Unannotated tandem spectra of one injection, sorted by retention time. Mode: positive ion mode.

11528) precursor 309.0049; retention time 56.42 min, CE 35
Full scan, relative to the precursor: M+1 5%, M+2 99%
Dominant, > 70 % | 245.037,280.991
Major, 30–70 % | 266.933
Minor, 10–30 % | 201.998,203.031,246.085,266.001,280.132
Trace, ≤ 10 % | 174.982,176.082,209.060,210.174,244.055

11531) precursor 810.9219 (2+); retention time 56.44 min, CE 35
Dominant, > 70 % | 736.552
Major, 30–70 % | 680.027
Minor, 10–30 % | 666.002,722.386,737.404,788.040,1164.469
Trace, ≤ 10 % | 680.924,723.024,727.603,788.960,793.044,793.978,994.471,1065.488,1066.492,1165.443,1166.474,1221.493,1222.512

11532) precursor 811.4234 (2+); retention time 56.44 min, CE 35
Dominant, > 70 % | 736.930
Major, 30–70 % | 680.242
Minor, 10–30 % | 680.968,722.967,788.499,1165.528
Trace, ≤ 10 % | 666.179,728.539,738.000,793.654,802.140,1066.481,1164.483,1166.501,1222.564

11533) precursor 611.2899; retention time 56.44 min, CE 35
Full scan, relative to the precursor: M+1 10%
Dominant, > 70 % | 399.247,450.220
Major, 30–70 % | 397.242,398.270,449.262,579.204
Minor, 10–30 % | 195.056,196.125,438.137,448.169
Trace, ≤ 10 % | 175.195,192.188,197.160,223.972,236.188,365.100,366.262,367.270,368.320,369.331,370.296,436.186,437.169,562.137,593.237,594.362

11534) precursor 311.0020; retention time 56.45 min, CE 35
Dominant, > 70 % | 282.991
Major, 30–70 % | 245.068,247.024,268.937
Minor, 10–30 % | 205.067,245.972,267.929,282.128
Trace, ≤ 10 % | 178.088,201.942,202.987,204.030,209.050,210.080,211.107,212.149,244.095,248.030

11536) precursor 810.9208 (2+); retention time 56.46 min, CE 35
Dominant, > 70 % | 736.634
Minor, 10–30 % | 679.815,680.432,722.595,788.039,1164.480
Trace, ≤ 10 % | 665.985,727.599,793.409,994.459,1065.390,1066.433,1165.495,1221.515

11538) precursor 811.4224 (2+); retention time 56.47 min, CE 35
Dominant, > 70 % | 736.942
Major, 30–70 % | 680.182
Minor, 10–30 % | 666.252,680.931,722.781,788.519,1165.547
Trace, ≤ 10 % | 723.549,728.084,737.918,793.729,794.351,1065.394,1066.437,1164.701,1166.490,1222.517

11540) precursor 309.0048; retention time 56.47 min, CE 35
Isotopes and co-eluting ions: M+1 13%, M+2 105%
Dominant, > 70 % | 245.077,281.044
Major, 30–70 % | 266.957
Minor, 10–30 % | 201.984,203.034,244.149,246.136,280.089
Trace, ≤ 10 % | 174.971,176.002,209.105,210.158,265.902

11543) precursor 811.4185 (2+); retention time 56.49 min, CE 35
Dominant, > 70 % | 736.795
Major, 30–70 % | 680.361
Minor, 10–30 % | 666.167,722.855,737.467,788.686,793.683,1165.513
Trace, ≤ 10 % | 308.248,666.852,681.381,723.495,727.883,788.038,794.531,995.357,1065.383,1066.457,1164.460,1166.583,1221.547,1222.558

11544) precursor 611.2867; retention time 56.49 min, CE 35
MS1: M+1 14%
Dominant, > 70 % | 450.252
Major, 30–70 % | 397.233,398.268,399.230,449.258,579.210
Minor, 10–30 % | 195.247,367.261,448.270
Trace, ≤ 10 % | 196.220,236.153,237.165,365.229,366.355,368.232,369.192,370.109,436.012,437.151,438.207,593.287

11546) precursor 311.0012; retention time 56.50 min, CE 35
Dominant, > 70 % | 283.004
Major, 30–70 % | 247.068,268.909
Minor, 10–30 % | 204.992,245.034,246.039,267.891,282.156
Trace, ≤ 10 % | 177.005,178.117,203.109,203.999,209.117,210.171,248.089

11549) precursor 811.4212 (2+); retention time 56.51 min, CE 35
Dominant, > 70 % | 736.785
Major, 30–70 % | 680.255,737.458
Minor, 10–30 % | 666.645,681.018,722.830,788.278,793.598,1165.498
Trace, ≤ 10 % | 666.035,723.468,728.058,788.975,794.476,802.071,995.410,1065.474,1066.452,1164.457,1166.453,1221.593,1222.513

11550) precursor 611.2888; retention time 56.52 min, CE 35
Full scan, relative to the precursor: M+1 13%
Dominant, > 70 % | 399.305,450.230
Major, 30–70 % | 397.260,398.210,449.232,579.317
Minor, 10–30 % | 195.063,438.224,448.167
Trace, ≤ 10 % | 196.073,197.115,236.298,237.170,350.347,365.270,366.238,367.202,368.305,369.410,370.275,436.199,437.138,578.575,593.269,594.313

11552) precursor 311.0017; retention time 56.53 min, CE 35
Dominant, > 70 % | 283.066
Major, 30–70 % | 247.084,269.005
Minor, 10–30 % | 204.995,245.096,246.060,248.195,267.920,282.166
Trace, ≤ 10 % | 177.007,201.965,202.948,203.993,209.129,210.130,211.136,240.951

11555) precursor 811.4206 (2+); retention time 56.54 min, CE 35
Dominant, > 70 % | 736.777
Major, 30–70 % | 680.219,737.545
Minor, 10–30 % | 666.174,680.897,722.834,788.504,1165.530
Trace, ≤ 10 % | 666.898,723.445,728.123,793.589,995.445,1065.534,1066.446,1067.552,1164.513,1166.584,1222.594

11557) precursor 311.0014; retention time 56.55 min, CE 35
Dominant, > 70 % | 283.007
Major, 30–70 % | 247.067,268.938
Minor, 10–30 % | 205.067,245.042,246.165,267.970,282.050
Trace, ≤ 10 % | 177.087,201.989,203.074,204.002,209.165,210.165,244.162,248.080

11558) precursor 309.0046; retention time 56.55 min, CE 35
Dominant, > 70 % | 245.067,281.023
Major, 30–70 % | 266.984
Minor, 10–30 % | 202.023,203.027,209.119,246.110,265.910,279.959
Trace, ≤ 10 % | 175.047,176.086,181.144,210.197,244.046

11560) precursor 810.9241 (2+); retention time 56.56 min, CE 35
Dominant, > 70 % | 736.565
Major, 30–70 % | 680.042
Minor, 10–30 % | 665.796,737.457,787.805,1164.454,1165.538
Trace, ≤ 10 % | 308.146,666.404,680.871,722.370,723.049,727.640,788.576,793.130,994.514,1065.379,1066.548,1221.548,1222.567

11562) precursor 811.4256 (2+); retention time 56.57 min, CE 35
Dominant, > 70 % | 736.766
Major, 30–70 % | 680.268,737.473
Minor, 10–30 % | 666.361,681.004,722.812,788.476,793.723,1165.480
Trace, ≤ 10 % | 308.202,723.531,727.802,728.571,802.126,994.378,995.414,1065.416,1066.460,1164.431,1166.491,1221.599,1222.511

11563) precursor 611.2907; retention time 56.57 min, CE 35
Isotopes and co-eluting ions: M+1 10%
Dominant, > 70 % | 399.231,449.326,450.274
Major, 30–70 % | 398.218,579.410
Minor, 10–30 % | 195.072,367.333,397.176,437.269,438.292,448.192
Trace, ≤ 10 % | 174.151,196.136,236.271,237.127,365.088,366.242,368.240,369.223,370.113,435.984,562.232,578.565,593.250,594.147

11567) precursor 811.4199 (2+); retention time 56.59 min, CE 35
Dominant, > 70 % | 736.722
Major, 30–70 % | 680.264
Minor, 10–30 % | 666.198,722.823,737.448,788.473,793.605,1165.577
Trace, ≤ 10 % | 666.930,680.997,723.571,727.759,995.402,1065.431,1066.473,1164.537,1166.529,1221.487,1222.529

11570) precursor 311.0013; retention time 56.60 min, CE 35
Dominant, > 70 % | 283.006
Major, 30–70 % | 247.083,269.069
Minor, 10–30 % | 205.016,245.079,246.094,267.971,282.287
Trace, ≤ 10 % | 181.067,201.995,202.995,204.034,209.161,210.154,211.136,244.018,248.065

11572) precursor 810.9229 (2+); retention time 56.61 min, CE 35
Dominant, > 70 % | 736.539
Minor, 10–30 % | 679.832,680.447,722.564,788.097,1164.519
Trace, ≤ 10 % | 665.822,666.487,727.583,737.383,793.362,801.615,994.401,1065.399,1066.383,1165.451,1166.530,1221.535,1222.474

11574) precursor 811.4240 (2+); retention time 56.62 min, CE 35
Dominant, > 70 % | 736.757
Major, 30–70 % | 680.193,737.480
Minor, 10–30 % | 666.228,680.963,722.725,788.306,793.698,1164.552,1165.479,1222.473
Trace, ≤ 10 % | 667.048,723.374,727.948,788.993,994.677,1065.570,1066.548,1166.431,1223.582

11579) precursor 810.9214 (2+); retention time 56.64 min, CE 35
Dominant, > 70 % | 736.603
Major, 30–70 % | 679.983
Minor, 10–30 % | 666.032,722.732,737.392,788.026,1164.480
Trace, ≤ 10 % | 308.269,680.844,728.016,793.512,994.461,1065.465,1066.498,1165.488,1221.487,1222.451

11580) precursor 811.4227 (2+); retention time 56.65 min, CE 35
Dominant, > 70 % | 736.775
Major, 30–70 % | 680.265,737.521
Minor, 10–30 % | 666.211,680.906,723.055,788.522,1165.521
Trace, ≤ 10 % | 667.126,728.131,793.612,995.354,1065.447,1066.408,1164.551,1166.528,1222.558

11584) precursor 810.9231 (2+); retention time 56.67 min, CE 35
Dominant, > 70 % | 736.326,736.969
Major, 30–70 % | 679.786,680.449,788.083,1164.527
Minor, 10–30 % | 665.767,666.489,722.664,793.470,1065.470,1165.524
Trace, ≤ 10 % | 308.269,456.353,681.962,728.041,792.750,801.766,994.373,995.361,1066.472,1166.527,1221.522,1222.518

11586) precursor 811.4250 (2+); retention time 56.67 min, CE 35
Dominant, > 70 % | 736.773
Major, 30–70 % | 680.494
Minor, 10–30 % | 666.196,722.833,737.430,788.389,1165.541
Trace, ≤ 10 % | 666.882,679.780,681.452,728.588,789.103,793.724,802.028,995.471,1065.506,1066.504,1164.504,1166.520,1222.546

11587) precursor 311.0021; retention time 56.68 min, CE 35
Dominant, > 70 % | 282.991
Major, 30–70 % | 247.073,269.031
Minor, 10–30 % | 204.977,245.155,267.973
Trace, ≤ 10 % | 177.984,202.000,203.130,204.004,209.076,210.154,244.170,246.109,248.014,281.994

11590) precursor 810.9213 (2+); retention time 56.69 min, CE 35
Dominant, > 70 % | 680.059,736.277,737.058
Minor, 10–30 % | 665.995,680.923,722.479,788.079,793.182,1065.432,1164.535,1165.565,1221.564
Trace, ≤ 10 % | 308.159,456.321,723.164,727.786,788.826,793.957,801.681,994.430,995.426,1066.535,1166.471,1222.557,1358.536

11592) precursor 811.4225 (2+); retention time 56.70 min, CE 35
Dominant, > 70 % | 736.776
Major, 30–70 % | 680.381,737.474
Minor, 10–30 % | 666.467,722.965,788.278,788.978,793.697,1165.543
Trace, ≤ 10 % | 665.772,681.474,727.787,794.399,802.034,994.446,995.375,1066.420,1164.531,1166.530,1221.511,1222.489,1223.541

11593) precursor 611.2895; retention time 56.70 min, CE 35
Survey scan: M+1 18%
Dominant, > 70 % | 399.250,450.223
Major, 30–70 % | 397.284,398.286,449.190,579.276
Minor, 10–30 % | 195.104,196.131,367.258,438.145,448.194
Trace, ≤ 10 % | 197.112,236.159,237.154,338.268,365.224,366.218,368.214,369.219,370.268,436.176,437.186,578.567,593.227,594.179

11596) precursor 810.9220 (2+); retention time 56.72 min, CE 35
Dominant, > 70 % | 736.561
Major, 30–70 % | 679.854
Minor, 10–30 % | 666.173,680.508,737.429,1164.471,1165.471
Trace, ≤ 10 % | 722.323,722.958,727.643,787.896,788.601,793.230,793.969,994.355,1065.510,1066.690,1221.547,1222.479

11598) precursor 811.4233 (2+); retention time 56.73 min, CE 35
Dominant, > 70 % | 736.791
Major, 30–70 % | 680.230,737.472
Minor, 10–30 % | 666.546,680.998,722.932,788.284,793.608,1165.478
Trace, ≤ 10 % | 439.098,665.912,728.027,789.001,794.468,802.212,995.531,1065.404,1066.475,1164.475,1166.455,1221.657,1222.526,1223.602

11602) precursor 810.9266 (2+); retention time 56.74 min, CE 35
Dominant, > 70 % | 736.561
Major, 30–70 % | 680.029
Minor, 10–30 % | 788.516,1065.538,1164.505
Trace, ≤ 10 % | 665.744,666.612,680.816,722.482,727.897,737.513,787.793,793.157,994.516,1066.536,1165.544,1221.490

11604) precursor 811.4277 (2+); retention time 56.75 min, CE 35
Dominant, > 70 % | 737.055
Major, 30–70 % | 680.253
Minor, 10–30 % | 666.182,680.996,722.899,736.367,788.392,1165.549
Trace, ≤ 10 % | 667.049,789.003,793.303,794.010,801.852,995.483,1065.549,1066.599,1164.499,1166.498,1221.545,1222.526

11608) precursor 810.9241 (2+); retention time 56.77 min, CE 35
Dominant, > 70 % | 736.335,736.947
Major, 30–70 % | 679.771,680.477,1164.518
Minor, 10–30 % | 665.977,722.585,788.102,793.111,1065.471,1165.526,1221.480
Trace, ≤ 10 % | 308.291,456.253,538.273,727.645,788.956,994.361,1066.490,1166.609,1222.535

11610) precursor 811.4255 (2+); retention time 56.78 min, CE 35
Dominant, > 70 % | 736.780
Major, 30–70 % | 680.237,737.481
Minor, 10–30 % | 666.549,680.960,722.770,788.538,1165.548
Trace, ≤ 10 % | 665.930,723.440,728.326,793.737,794.540,995.528,1065.448,1066.484,1164.469,1166.504,1221.424,1222.543

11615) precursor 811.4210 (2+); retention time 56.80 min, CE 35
Dominant, > 70 % | 736.762
Major, 30–70 % | 680.254,737.468
Minor, 10–30 % | 666.483,680.954,722.970,788.504,1165.534
Trace, ≤ 10 % | 308.191,728.201,793.749,794.453,802.179,1065.415,1066.446,1164.525,1166.486,1221.476,1222.527,1223.496

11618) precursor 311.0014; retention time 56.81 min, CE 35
Dominant, > 70 % | 283.032
Major, 30–70 % | 247.058,268.985
Minor, 10–30 % | 204.990,245.084,246.143,268.027,282.211
Trace, ≤ 10 % | 178.064,202.954,203.926,209.211,210.153,212.132,248.112

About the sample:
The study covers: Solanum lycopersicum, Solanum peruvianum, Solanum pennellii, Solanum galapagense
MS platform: LTQ-FT (Thermo Fisher Scientific)
Run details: organism: Solanum lycopersicum; cultivar: Micro-Tom; tissue: fruit
Data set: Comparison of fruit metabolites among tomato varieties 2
